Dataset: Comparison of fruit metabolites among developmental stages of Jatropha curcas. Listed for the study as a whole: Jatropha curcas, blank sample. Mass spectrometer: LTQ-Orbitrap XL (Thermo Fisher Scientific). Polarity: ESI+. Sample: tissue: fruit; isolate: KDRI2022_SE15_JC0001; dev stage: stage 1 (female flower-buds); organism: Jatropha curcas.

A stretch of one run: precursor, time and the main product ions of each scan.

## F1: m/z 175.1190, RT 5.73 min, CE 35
# m/z (Th)	INTENSITY [%]
60.043	47
112.059	6
114.154	4
116.075	56
117.113	3
130.107	40
131.137	3
140.036	3
157.083	59
158.079	100
159.147	7
165.097	1

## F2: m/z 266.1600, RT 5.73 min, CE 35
# m/z (Th)	INTENSITY [%]
81.096	6
85.073	12
87.021	9
97.101	11
99.052	23
101.065	11
103.123	7
104.102	100
105.140	8
109.086	6
111.130	5
114.961	7
122.049	33
125.048	5
127.117	19
129.079	5
141.009	9
144.067	12
145.096	6
153.127	10
171.150	12
189.016	7

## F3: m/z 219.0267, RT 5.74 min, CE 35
# m/z (Th)	INTENSITY [%]
81.073	5
83.931	11
106.041	7
109.056	5
128.942	10
130.163	59
137.040	9
148.027	25
149.114	18
157.028	38
159.134	4
163.150	11
173.965	7
176.179	5
178.109	6
184.135	5
189.189	100
198.202	5
200.185	28
201.194	53
203.099	37
211.251	5

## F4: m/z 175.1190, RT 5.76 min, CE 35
# m/z (Th)	INTENSITY [%]
60.049	53
88.053	2
98.098	1
112.006	9
113.104	1
114.101	6
116.024	75
117.150	4
130.065	45
133.153	1
140.117	3
144.022	1
157.115	71
158.111	100
159.192	8
165.032	3

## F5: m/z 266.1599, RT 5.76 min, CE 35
# m/z (Th)	INTENSITY [%]
85.022	13
87.008	12
97.003	12
99.043	23
101.007	12
103.116	6
104.108	100
109.126	3
111.041	5
115.039	5
117.077	5
122.025	47
123.080	4
125.129	6
127.050	25
129.058	6
141.076	9
144.081	24
145.046	7
153.108	6
171.161	12
189.095	9

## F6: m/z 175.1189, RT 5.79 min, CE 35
# m/z (Th)	INTENSITY [%]
60.054	45
88.092	5
112.034	6
114.154	3
115.994	68
122.021	2
130.090	44
133.113	2
140.138	3
157.107	66
158.081	100

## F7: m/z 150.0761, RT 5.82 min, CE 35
# m/z (Th)	INTENSITY [%]
68.035	1
69.028	2
86.050	12
87.029	4
104.061	63
105.082	3
114.083	6
132.019	100
133.134	6

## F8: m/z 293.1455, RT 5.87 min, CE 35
# m/z (Th)	INTENSITY [%]
130.156	4
147.173	100

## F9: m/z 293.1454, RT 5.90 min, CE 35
# m/z (Th)	INTENSITY [%]
101.091	3
113.080	4
130.110	100
134.012	1
157.997	2
159.003	2
175.984	1
203.035	4
221.012	12
229.111	1
238.976	1
273.169	5
274.159	8
275.140	10
275.829	2

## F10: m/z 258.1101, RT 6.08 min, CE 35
# m/z (Th)	INTENSITY [%]
104.094	100
223.115	1
240.117	2

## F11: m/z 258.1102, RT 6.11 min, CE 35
# m/z (Th)	INTENSITY [%]
104.090	100
223.151	1
240.046	3

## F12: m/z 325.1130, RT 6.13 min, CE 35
# m/z (Th)	INTENSITY [%]
97.035	1
127.133	9
145.022	13
163.014	25
199.099	2
211.041	1
217.072	2
222.998	2
229.089	2
247.096	3
253.051	10
258.028	2
258.894	13
270.974	28
288.763	100
306.963	7

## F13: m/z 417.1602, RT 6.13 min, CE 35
# m/z (Th)	INTENSITY [%]
144.945	1
163.009	9
254.870	100
324.264	2
324.864	6

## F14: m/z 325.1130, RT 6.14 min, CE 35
# m/z (Th)	INTENSITY [%]
127.091	8
144.981	12
163.003	20
199.124	2
210.920	1
216.944	3
222.883	3
228.983	2
240.941	1
247.010	4
253.067	9
258.030	3
258.952	14
271.000	30
287.319	4
288.202	19
288.853	100
307.152	7

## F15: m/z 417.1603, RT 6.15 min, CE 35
# m/z (Th)	INTENSITY [%]
144.960	2
163.057	11
254.256	13
254.966	100
324.261	3
324.924	6

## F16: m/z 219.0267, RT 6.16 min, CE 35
# m/z (Th)	INTENSITY [%]
71.999	3
121.146	1
130.146	100
156.175	3
201.180	15
202.194	1

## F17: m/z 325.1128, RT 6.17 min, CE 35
# m/z (Th)	INTENSITY [%]
127.079	7
145.047	9
163.010	16
199.149	2
217.038	3
223.015	4
229.041	2
241.032	1
247.061	3
253.023	9
257.886	3
258.858	13
271.182	23
287.322	2
288.796	100
307.178	6

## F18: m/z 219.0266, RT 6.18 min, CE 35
# m/z (Th)	INTENSITY [%]
80.929	1
85.086	1
113.033	1
122.866	2
130.084	100
135.142	3
145.081	2
149.131	3
156.133	5
158.919	1
159.826	1
162.017	2
171.147	2
173.147	1
174.045	12
177.115	2
184.163	2
190.148	2
200.148	16
201.177	36
208.814	4

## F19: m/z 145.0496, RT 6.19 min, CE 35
# m/z (Th)	INTENSITY [%]
75.097	3
85.078	3
97.116	2
98.985	31
126.996	100

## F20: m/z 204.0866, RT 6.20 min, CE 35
# m/z (Th)	INTENSITY [%]
86.120	1
102.019	4
114.063	52
115.127	3
158.029	100
159.151	7
186.193	2

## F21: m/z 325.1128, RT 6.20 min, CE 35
# m/z (Th)	INTENSITY [%]
127.079	6
145.080	9
163.036	17
199.074	2
217.057	2
222.974	3
229.003	2
247.074	3
253.190	8
258.858	15
270.999	29
288.026	18
288.840	100
307.073	6

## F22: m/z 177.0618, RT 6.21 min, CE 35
# m/z (Th)	INTENSITY [%]
60.998	31
116.017	2
117.058	1
130.066	3
132.133	2
133.991	100
135.137	1
158.113	4
159.057	9
160.093	2

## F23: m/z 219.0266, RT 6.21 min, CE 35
# m/z (Th)	INTENSITY [%]
121.034	3
130.021	100
135.123	5
137.088	1
149.167	2
156.081	4
163.161	4
172.962	2
174.194	10
175.110	9
183.195	3
184.181	2
191.212	2
201.095	20
201.963	2
203.089	3

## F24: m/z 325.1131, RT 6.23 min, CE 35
# m/z (Th)	INTENSITY [%]
97.080	1
127.142	8
145.016	13
162.992	22
192.894	1
199.091	2
211.073	1
216.905	3
223.213	3
229.189	2
241.048	1
247.000	4
252.999	12
258.868	18
271.053	31
287.349	2
288.241	24
288.926	100
307.013	9

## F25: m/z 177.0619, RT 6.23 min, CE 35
# m/z (Th)	INTENSITY [%]
61.048	30
117.070	1
130.144	3
132.078	1
133.985	100
135.108	2
158.068	3
159.071	6
160.055	2

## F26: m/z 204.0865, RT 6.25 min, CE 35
# m/z (Th)	INTENSITY [%]
70.034	4
102.040	3
114.065	49
115.003	2
158.105	100
159.133	7
186.035	2

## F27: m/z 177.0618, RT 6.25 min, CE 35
# m/z (Th)	INTENSITY [%]
61.022	31
117.159	1
130.098	7
132.097	1
133.961	100
135.139	2
140.082	1
158.068	5
159.011	5
160.156	1

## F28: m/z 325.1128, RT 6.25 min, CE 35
# m/z (Th)	INTENSITY [%]
97.111	1
127.073	8
144.953	13
162.894	25
177.058	2
199.162	2
210.958	1
216.866	4
223.199	2
229.092	2
235.020	1
240.997	2
247.020	4
253.038	11
258.827	18
270.964	31
279.268	1
288.233	18
288.844	100
306.291	1
306.956	8

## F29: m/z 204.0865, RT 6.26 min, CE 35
# m/z (Th)	INTENSITY [%]
70.073	2
102.105	3
103.130	3
104.130	1
114.095	20
115.063	32
158.068	18
159.083	100
187.120	3

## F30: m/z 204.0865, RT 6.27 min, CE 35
# m/z (Th)	INTENSITY [%]
70.098	3
102.010	4
103.136	2
114.073	50
115.002	3
158.052	100
159.110	10
186.169	2

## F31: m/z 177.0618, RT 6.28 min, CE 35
# m/z (Th)	INTENSITY [%]
61.003	30
91.102	1
117.117	1
130.063	14
131.141	2
132.165	1
133.986	100
135.034	1
140.039	2
158.081	8
159.054	5
160.035	1

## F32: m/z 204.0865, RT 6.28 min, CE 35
# m/z (Th)	INTENSITY [%]
70.072	5
86.113	1
102.129	4
103.027	2
114.084	50
115.064	2
158.053	100
159.144	8
186.059	2

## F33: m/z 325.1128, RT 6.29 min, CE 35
# m/z (Th)	INTENSITY [%]
127.088	9
144.916	14
162.920	24
198.987	2
211.105	1
216.970	3
223.045	3
229.055	2
235.029	2
240.980	1
247.047	4
252.945	12
258.040	2
258.824	13
270.986	30
287.953	12
288.822	100
306.366	2
307.001	10

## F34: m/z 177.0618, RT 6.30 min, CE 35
# m/z (Th)	INTENSITY [%]
61.055	28
94.097	1
114.115	1
117.154	1
130.092	24
131.139	2
132.098	1
133.951	100
135.062	1
140.090	4
158.062	10
159.005	5
160.111	2

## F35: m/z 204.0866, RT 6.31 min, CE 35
# m/z (Th)	INTENSITY [%]
102.056	2
103.141	3
114.090	21
115.080	35
158.097	17
159.068	100
187.059	4

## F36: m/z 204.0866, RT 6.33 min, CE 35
# m/z (Th)	INTENSITY [%]
70.037	5
102.046	4
103.049	2
114.040	50
115.138	3
158.057	100
159.162	8
186.174	3

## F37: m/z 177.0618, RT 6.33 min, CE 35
# m/z (Th)	INTENSITY [%]
61.047	31
112.122	3
114.098	2
130.097	32
131.120	2
132.127	2
133.984	100
135.047	1
140.052	6
158.065	13
159.083	5
160.158	2

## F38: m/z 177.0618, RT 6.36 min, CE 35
# m/z (Th)	INTENSITY [%]
61.032	31
94.055	2
112.072	3
114.095	2
117.079	2
130.056	38
131.130	3
132.140	2
133.973	100
135.151	2
140.015	6
158.053	17
159.048	4
160.071	1

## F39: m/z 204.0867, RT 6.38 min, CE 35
# m/z (Th)	INTENSITY [%]
70.053	5
103.041	2
114.072	52
115.066	3
126.083	1
158.057	100
159.136	9
167.969	3
186.041	7
187.132	1

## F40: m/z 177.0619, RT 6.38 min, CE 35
# m/z (Th)	INTENSITY [%]
61.030	30
94.071	2
112.139	3
114.090	2
117.138	1
130.085	43
131.146	4
132.147	3
133.950	100
135.116	2
140.181	7
158.094	25
159.079	5
160.081	2

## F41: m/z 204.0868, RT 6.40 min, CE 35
# m/z (Th)	INTENSITY [%]
70.050	5
102.104	4
103.074	2
114.035	50
115.109	4
126.142	2
144.049	1
158.078	100
159.182	8
168.083	4
183.163	1
185.984	9
187.126	2

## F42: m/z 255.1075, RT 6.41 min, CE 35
# m/z (Th)	INTENSITY [%]
75.063	1
93.018	67
97.098	1
126.940	2
144.986	9
162.948	100
171.043	5
200.851	2
219.062	4
237.025	12

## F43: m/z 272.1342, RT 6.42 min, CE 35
# m/z (Th)	INTENSITY [%]
175.144	2
254.884	100

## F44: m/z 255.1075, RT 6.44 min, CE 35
# m/z (Th)	INTENSITY [%]
93.017	67
97.077	1
126.957	3
135.072	1
144.944	9
162.895	100
171.097	5
201.060	2
219.215	4
237.024	14

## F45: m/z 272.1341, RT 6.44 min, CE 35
# m/z (Th)	INTENSITY [%]
213.193	1
255.018	100

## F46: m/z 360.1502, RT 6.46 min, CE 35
# m/z (Th)	INTENSITY [%]
127.068	3
144.975	3
162.897	5
180.064	6
198.095	5
258.964	3
288.290	3
288.950	11
306.054	3
306.909	10
323.182	3
324.102	16
324.890	100
342.202	10
342.881	65

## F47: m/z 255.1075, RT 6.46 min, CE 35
# m/z (Th)	INTENSITY [%]
85.108	1
93.120	66
97.034	1
123.080	1
127.009	3
135.171	2
144.987	7
162.941	100
171.036	6
201.104	2
236.181	2
237.113	14

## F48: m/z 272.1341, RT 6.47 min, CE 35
# m/z (Th)	INTENSITY [%]
241.105	1
253.178	3
254.902	100

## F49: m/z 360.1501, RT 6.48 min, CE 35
# m/z (Th)	INTENSITY [%]
127.117	3
145.042	3
163.105	3
180.061	5
198.138	6
258.817	3
276.344	3
276.959	3
288.894	15
305.951	2
306.924	11
323.295	3
324.026	14
324.806	100
342.176	21
342.888	58

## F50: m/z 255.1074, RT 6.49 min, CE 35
# m/z (Th)	INTENSITY [%]
75.030	2
85.023	1
93.056	66
109.111	1
123.097	2
127.006	3
135.130	2
144.905	9
162.936	100
171.085	6
201.066	1
219.026	8
236.178	3
237.131	19

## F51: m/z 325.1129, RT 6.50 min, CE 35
# m/z (Th)	INTENSITY [%]
97.034	5
109.020	3
127.036	24
144.956	37
163.068	49
199.106	2
216.987	2
223.183	2
229.038	2
237.160	2
240.951	2
244.166	1
247.047	4
252.972	8
257.786	3
258.888	15
264.868	2
271.029	35
279.004	2
288.033	16
288.846	100
307.047	16

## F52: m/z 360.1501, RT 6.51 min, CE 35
# m/z (Th)	INTENSITY [%]
127.011	3
145.086	3
163.127	3
179.985	5
198.154	6
258.721	3
276.179	2
276.878	4
289.051	13
305.875	2
306.788	11
323.979	17
324.816	100
341.256	4
342.145	13
342.781	68

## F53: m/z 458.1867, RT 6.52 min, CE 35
# m/z (Th)	INTENSITY [%]
146.070	1
204.043	1
258.888	1
276.217	1
294.905	12
296.043	4
297.054	1
306.921	8
325.279	1
331.172	1
348.993	6
349.967	3
355.229	2
362.146	4
366.961	100
368.109	18
439.103	3
440.099	11
441.021	2

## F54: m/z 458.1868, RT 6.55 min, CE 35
# m/z (Th)	INTENSITY [%]
276.878	3
277.830	2
288.878	2
292.933	4
294.104	2
294.982	11
295.897	2
307.065	4
338.024	3
339.085	2
342.889	3
347.100	3
349.308	2
354.066	3
355.129	7
362.147	18
367.030	100
368.025	19
396.923	2
423.757	2
434.976	4
440.075	11

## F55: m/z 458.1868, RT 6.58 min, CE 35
# m/z (Th)	INTENSITY [%]
164.158	14
204.242	15
295.030	12
296.227	7
307.912	17
316.030	21
343.048	15
345.137	5
355.202	7
363.336	9
366.920	8
368.087	88
370.441	10
394.439	7
399.313	11
409.894	9
414.179	9
422.182	22
439.335	21
440.206	100
441.334	20
449.520	13

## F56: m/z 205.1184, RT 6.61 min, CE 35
# m/z (Th)	INTENSITY [%]
114.113	2
126.087	2
158.083	3
168.007	5
186.095	12
187.117	100
188.204	2

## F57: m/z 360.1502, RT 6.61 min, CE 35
# m/z (Th)	INTENSITY [%]
127.097	4
145.123	4
153.070	3
163.024	7
180.056	6
181.042	2
189.114	1
198.129	4
259.051	2
264.245	1
275.903	1
276.735	4
288.275	2
288.995	13
306.709	9
324.123	22
324.826	100
341.156	4
341.782	2
342.657	76

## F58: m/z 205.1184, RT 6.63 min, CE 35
# m/z (Th)	INTENSITY [%]
114.073	1
126.131	2
138.167	1
158.131	2
168.050	5
187.128	100
188.107	2

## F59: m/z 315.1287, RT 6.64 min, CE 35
# m/z (Th)	INTENSITY [%]
99.113	2
117.074	9
134.944	6
153.010	100
210.018	2
211.128	2
218.931	4
284.329	1
285.160	2
297.153	2
306.073	3

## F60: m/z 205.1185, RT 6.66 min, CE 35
# m/z (Th)	INTENSITY [%]
114.027	1
126.155	3
138.100	2
158.151	3
167.994	6
186.081	14
187.082	100
188.200	3

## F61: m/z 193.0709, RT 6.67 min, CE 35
# m/z (Th)	INTENSITY [%]
95.117	4
129.025	6
139.045	6
146.942	100
156.894	78
164.842	6
174.203	3
175.019	11

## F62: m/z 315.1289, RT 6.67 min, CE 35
# m/z (Th)	INTENSITY [%]
99.139	3
117.037	9
135.011	6
153.058	100
157.055	1
192.988	2
210.128	4
211.225	4
212.137	1
219.013	5
284.215	3
285.191	7
286.122	1
297.121	4
306.154	8

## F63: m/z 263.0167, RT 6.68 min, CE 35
# m/z (Th)	INTENSITY [%]
116.058	2
130.031	4
134.009	9
147.161	2
148.154	7
171.078	5
185.062	9
199.078	12
203.023	9
209.228	4
216.928	44
226.912	24
228.135	22
234.907	1
244.995	100
245.840	5
